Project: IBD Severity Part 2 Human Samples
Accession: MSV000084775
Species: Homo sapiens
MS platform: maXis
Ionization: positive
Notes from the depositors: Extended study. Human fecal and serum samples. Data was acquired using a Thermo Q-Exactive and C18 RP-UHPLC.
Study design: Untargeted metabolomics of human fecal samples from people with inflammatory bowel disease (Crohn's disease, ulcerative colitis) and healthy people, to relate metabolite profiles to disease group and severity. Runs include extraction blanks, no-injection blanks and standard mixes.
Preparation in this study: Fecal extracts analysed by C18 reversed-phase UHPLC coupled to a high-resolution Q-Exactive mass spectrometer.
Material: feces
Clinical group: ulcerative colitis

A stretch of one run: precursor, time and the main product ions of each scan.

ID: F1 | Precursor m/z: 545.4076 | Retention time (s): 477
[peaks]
284.264 3
545.402 100

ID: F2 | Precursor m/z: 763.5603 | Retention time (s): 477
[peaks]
161.131 11
229.155 7
229.194 6
245.152 10
247.168 7
275.200 6
335.239 8
336.237 10
353.248 46
354.249 11
355.260 6
357.280 100
358.279 29
371.263 11
372.260 6
389.272 9
698.980 5
720.986 5

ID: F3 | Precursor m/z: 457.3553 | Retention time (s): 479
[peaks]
313.204 5
331.207 5
416.252 5
457.351 100

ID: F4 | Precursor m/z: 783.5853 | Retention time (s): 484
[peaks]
247.168 5
337.247 5
355.263 100
356.269 24
357.276 14
371.251 8
373.274 14
374.282 5
389.267 6
419.108 4

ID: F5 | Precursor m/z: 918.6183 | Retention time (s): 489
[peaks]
236.094 5
337.256 9
339.266 8
340.270 6
355.264 25
356.264 5
373.270 6
490.299 21
491.294 12
492.312 100
493.315 30
494.318 11
508.302 24
509.302 8
510.325 8
524.301 6
526.310 15
603.290 8
609.307 6
846.569 28
847.582 25
864.573 27
865.576 12
883.593 8
884.603 8
900.599 15
901.618 8
914.549 5

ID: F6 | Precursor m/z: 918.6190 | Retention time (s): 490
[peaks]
337.253 14
490.295 100
491.299 34
492.308 22
493.316 7
508.306 20
509.307 9
526.317 14
527.319 6
846.566 10
847.571 7
864.582 10
865.580 10
882.589 13
883.589 7
900.600 11
901.608 6

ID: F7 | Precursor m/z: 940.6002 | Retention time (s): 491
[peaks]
337.280 2
548.283 2
663.379 2
831.327 2
940.591 100

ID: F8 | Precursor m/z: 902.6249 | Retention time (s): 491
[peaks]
322.259 8
330.168 4
339.271 9
357.278 26
382.215 5
492.313 100
493.317 46
494.322 9
510.322 27
511.317 7
587.334 4
848.594 10
849.588 7
866.596 13
867.595 8
884.600 6
899.567 4

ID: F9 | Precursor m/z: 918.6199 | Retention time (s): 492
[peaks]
337.252 11
357.280 4
490.295 100
491.299 28
492.305 14
508.307 20
509.310 6
526.317 14
527.319 6
846.565 7
847.571 5
864.579 10
865.576 6
882.590 9
883.592 5
900.599 10
901.602 7
918.607 6

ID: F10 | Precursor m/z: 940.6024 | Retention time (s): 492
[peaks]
548.294 1
847.561 1
937.556 1
940.593 100

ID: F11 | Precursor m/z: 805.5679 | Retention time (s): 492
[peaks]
181.109 1
337.277 1
355.262 2
357.286 1
413.266 1
527.355 1
738.715 1
803.600 1
805.560 100

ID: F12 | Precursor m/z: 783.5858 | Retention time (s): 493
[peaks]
337.253 5
355.263 100
356.266 25
357.278 34
358.282 10
373.274 9
711.534 6
729.547 5

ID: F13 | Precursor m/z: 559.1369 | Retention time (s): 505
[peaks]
149.133 5
263.203 6
267.998 5
301.062 12
301.209 11
357.069 6
557.453 6
559.130 100

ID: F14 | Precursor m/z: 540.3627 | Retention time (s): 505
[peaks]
121.061 4
177.111 5
223.064 7
225.037 6
251.129 5
285.015 6
299.063 7
355.070 16
356.072 10
357.071 11
371.100 10
373.101 9
505.414 4
538.280 5
540.358 100

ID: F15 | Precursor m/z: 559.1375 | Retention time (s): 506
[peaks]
223.061 3
226.037 2
227.041 2
299.063 2
302.060 3
356.067 2
357.064 4
357.285 2
557.378 3
559.131 100

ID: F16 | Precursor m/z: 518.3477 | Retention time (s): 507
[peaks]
119.088 5
281.050 6
299.058 15
301.064 12
360.314 6
395.723 6
462.248 5
515.391 22
516.399 6
518.342 100

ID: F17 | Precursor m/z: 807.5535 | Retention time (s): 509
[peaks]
123.039 5
377.236 6
558.128 6
805.562 10
807.547 100

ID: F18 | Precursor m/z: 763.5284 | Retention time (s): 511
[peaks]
226.952 4
237.109 3
309.282 3
357.277 5
763.521 100

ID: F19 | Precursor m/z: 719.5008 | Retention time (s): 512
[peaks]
717.417 4
719.493 100

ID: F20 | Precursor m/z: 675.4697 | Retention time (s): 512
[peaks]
216.923 4
675.464 100

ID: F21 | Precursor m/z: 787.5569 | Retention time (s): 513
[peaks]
356.268 2
415.288 3
785.439 2
785.503 11
787.551 100

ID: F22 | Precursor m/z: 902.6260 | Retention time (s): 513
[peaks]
339.271 8
355.258 12
357.275 7
492.311 100
493.314 31
494.322 11
508.305 11
711.545 4
864.587 11
865.581 7
866.597 5
867.594 5
884.605 7
885.631 5

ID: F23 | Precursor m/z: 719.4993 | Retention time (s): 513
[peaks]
662.314 5
719.493 100

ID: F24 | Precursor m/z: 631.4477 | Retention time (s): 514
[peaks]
327.225 100
328.228 66
329.155 51
329.230 37
450.261 38
573.435 54
573.508 44

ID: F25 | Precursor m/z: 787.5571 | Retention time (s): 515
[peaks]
357.280 3
515.329 2
785.514 5
787.549 100

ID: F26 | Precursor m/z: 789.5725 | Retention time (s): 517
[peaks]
787.550 85
789.565 100

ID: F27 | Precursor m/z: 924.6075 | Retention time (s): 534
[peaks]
357.278 1
492.322 1
859.968 1
924.598 100

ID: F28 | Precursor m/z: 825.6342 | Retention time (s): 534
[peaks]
287.199 9
357.280 17
358.276 8
380.311 4
397.311 100
398.314 28
399.322 10
415.322 14
753.581 4
754.577 5
771.595 6

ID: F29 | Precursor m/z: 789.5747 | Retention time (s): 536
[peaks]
200.952 6
789.564 100

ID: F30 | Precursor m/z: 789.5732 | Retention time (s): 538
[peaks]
357.283 1
358.284 1
397.274 1
415.282 1
789.565 100

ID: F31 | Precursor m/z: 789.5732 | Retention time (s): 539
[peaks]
357.276 1
358.285 1
397.271 1
415.276 1
789.565 100

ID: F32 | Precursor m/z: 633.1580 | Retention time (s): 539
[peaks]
223.062 2
225.064 5
259.216 2
285.009 2
286.021 2
297.084 2
355.069 6
356.071 5
357.067 3
431.080 2
629.447 3
630.436 3
630.477 4
631.409 2
631.494 4
633.151 100

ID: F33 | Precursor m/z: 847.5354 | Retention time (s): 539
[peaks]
419.267 5
421.187 10
795.460 6
811.551 100
812.540 40
813.559 24
827.458 8
845.585 6

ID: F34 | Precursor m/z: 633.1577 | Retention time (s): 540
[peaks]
73.046 2
123.084 1
223.067 2
224.066 1
225.058 1
266.995 1
285.027 1
286.010 2
287.006 1
299.063 2
300.066 1
301.060 1
355.067 2
356.071 2
357.070 5
358.072 1
359.024 1
361.034 1
373.100 2
431.089 1
599.341 1
630.473 2
631.475 1
633.150 100

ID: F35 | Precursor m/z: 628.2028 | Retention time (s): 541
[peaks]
73.046 17
149.043 4
167.053 5
207.031 8
223.064 52
224.067 10
225.044 22
237.111 5
266.999 13
268.002 5
281.048 18
282.059 6
285.009 28
286.012 9
297.079 5
299.062 50
300.055 7
301.061 6
341.019 7
342.014 5
355.069 100
356.073 47
357.068 16
359.028 23
360.031 4
371.102 25
372.104 9
429.089 12

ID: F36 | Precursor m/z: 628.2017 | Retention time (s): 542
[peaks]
73.047 8
149.047 10
167.060 7
207.031 10
223.064 51
224.064 11
225.043 22
267.002 16
268.003 7
281.048 10
282.051 6
285.008 28
286.010 11
287.009 13
297.084 9
299.062 28
300.061 17
301.056 8
303.017 6
339.171 6
341.017 9
355.070 100
356.071 29
357.068 21
359.031 20
371.101 14
372.104 8
373.094 10

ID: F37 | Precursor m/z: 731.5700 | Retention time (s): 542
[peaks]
141.092 4
149.132 6
153.090 5
175.148 7
195.137 10
201.161 5
217.194 4
221.152 7
247.173 6
275.199 9
321.261 6
339.271 5
357.280 100
358.281 30
359.284 8

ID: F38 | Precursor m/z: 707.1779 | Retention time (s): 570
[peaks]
73.044 1
216.995 1
281.046 1
285.006 1
286.002 1
299.057 2
300.811 2
301.059 1
342.020 1
346.788 1
355.071 1
356.071 3
357.070 3
358.061 1
359.065 2
360.029 1
361.027 2
372.104 1
374.099 1
431.082 2
530.473 1
707.168 100

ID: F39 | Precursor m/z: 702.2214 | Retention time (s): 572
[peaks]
73.046 30
167.055 10
223.060 39
224.062 10
225.042 11
266.995 7
268.992 7
281.050 16
285.010 9
286.009 12
298.084 13
299.058 44
300.059 12
301.056 11
341.014 10
355.069 100
356.072 31
357.066 27
359.029 45
360.030 20
371.104 30
372.105 26
373.089 10
429.090 28
430.090 21
431.081 12
446.123 12
516.999 7

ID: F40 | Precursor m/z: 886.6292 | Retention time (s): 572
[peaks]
341.282 6
357.278 10
494.325 100
495.332 34
496.332 9
850.605 5
851.596 7
886.621 5

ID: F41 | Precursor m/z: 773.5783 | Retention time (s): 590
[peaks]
175.133 4
235.129 5
357.276 9
358.277 4
359.304 6
441.292 5
773.571 100

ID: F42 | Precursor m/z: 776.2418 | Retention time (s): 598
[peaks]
184.071 4
223.062 36
225.061 9
226.044 6
281.051 16
285.009 10
297.082 19
298.086 5
299.061 19
300.068 8
341.014 7
342.014 5
355.070 100
356.071 37
357.065 19
359.030 26
360.033 11
361.031 9
371.102 53
372.103 19
373.091 16
415.035 6
429.087 26
430.095 6
431.089 9
445.118 9
446.122 12
447.131 5

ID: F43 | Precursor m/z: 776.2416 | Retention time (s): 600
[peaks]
167.050 8
223.065 36
224.066 9
225.062 7
281.050 12
297.081 16
298.083 8
299.062 39
300.063 17
341.016 9
342.017 7
355.070 100
356.071 38
357.067 21
358.065 9
359.027 37
360.029 10
361.029 11
371.101 55
372.101 23
373.097 12
415.043 13
429.089 35
430.091 8
445.122 16
446.123 8
447.120 10
503.108 7

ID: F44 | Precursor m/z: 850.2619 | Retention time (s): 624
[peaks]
221.088 6
223.065 23
239.094 13
266.999 8
281.047 17
285.010 10
297.080 20
298.079 10
299.062 37
300.056 7
341.019 8
355.070 100
356.072 39
357.068 36
358.070 9
359.026 24
360.029 7
371.101 60
372.100 21
373.096 17
374.099 6
429.086 41
430.089 28
431.088 9
445.123 18
447.113 7
503.112 6
505.100 7

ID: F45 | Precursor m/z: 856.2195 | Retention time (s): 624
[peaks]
190.901 6
223.066 24
225.057 9
281.053 12
286.007 7
297.094 8
298.082 7
299.063 16
301.059 12
341.021 8
355.068 54
356.069 36
357.068 71
358.066 19
359.029 13
361.028 7
371.103 39
372.102 19
373.099 36
374.104 19
430.100 23
431.085 24
432.088 7
445.119 7
446.135 10
447.116 18
448.122 8
856.209 100

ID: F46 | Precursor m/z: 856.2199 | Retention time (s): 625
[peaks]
223.064 21
225.062 7
297.085 13
298.080 10
299.066 15
301.059 20
341.014 7
342.020 7
355.070 65
356.068 37
357.068 50
358.071 21
359.028 12
359.070 8
361.022 14
362.023 8
371.100 25
372.100 29
373.102 29
374.101 8
429.090 10
430.090 22
431.089 21
432.085 7
445.117 16
446.118 9
447.116 12
856.211 100

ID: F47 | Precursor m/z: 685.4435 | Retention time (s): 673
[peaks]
685.437 100

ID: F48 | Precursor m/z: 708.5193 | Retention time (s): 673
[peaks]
107.967 8
193.083 6
195.096 7
216.920 11
418.221 6
494.898 6
495.263 49
496.270 11
551.331 95
552.331 40
553.335 6
607.388 100
608.398 36
609.401 10
663.457 86
664.458 50
665.448 15
689.011 7
708.525 8

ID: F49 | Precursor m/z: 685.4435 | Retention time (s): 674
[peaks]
685.436 100

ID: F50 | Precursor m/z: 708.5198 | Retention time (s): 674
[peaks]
226.952 4
439.202 5
495.262 38
496.271 13
551.331 79
552.331 28
553.335 4
607.391 100
608.396 34
609.398 13
663.340 4
663.454 83
664.461 28
665.456 5

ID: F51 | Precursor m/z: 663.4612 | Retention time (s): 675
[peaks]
90.975 6
191.032 5
216.923 8
226.955 10
251.126 5
339.167 5
439.201 28
440.200 5
495.268 100
496.266 26
497.270 5
551.332 75
552.330 15
553.346 9
607.394 43
608.396 23
609.387 5
661.457 6
663.452 16
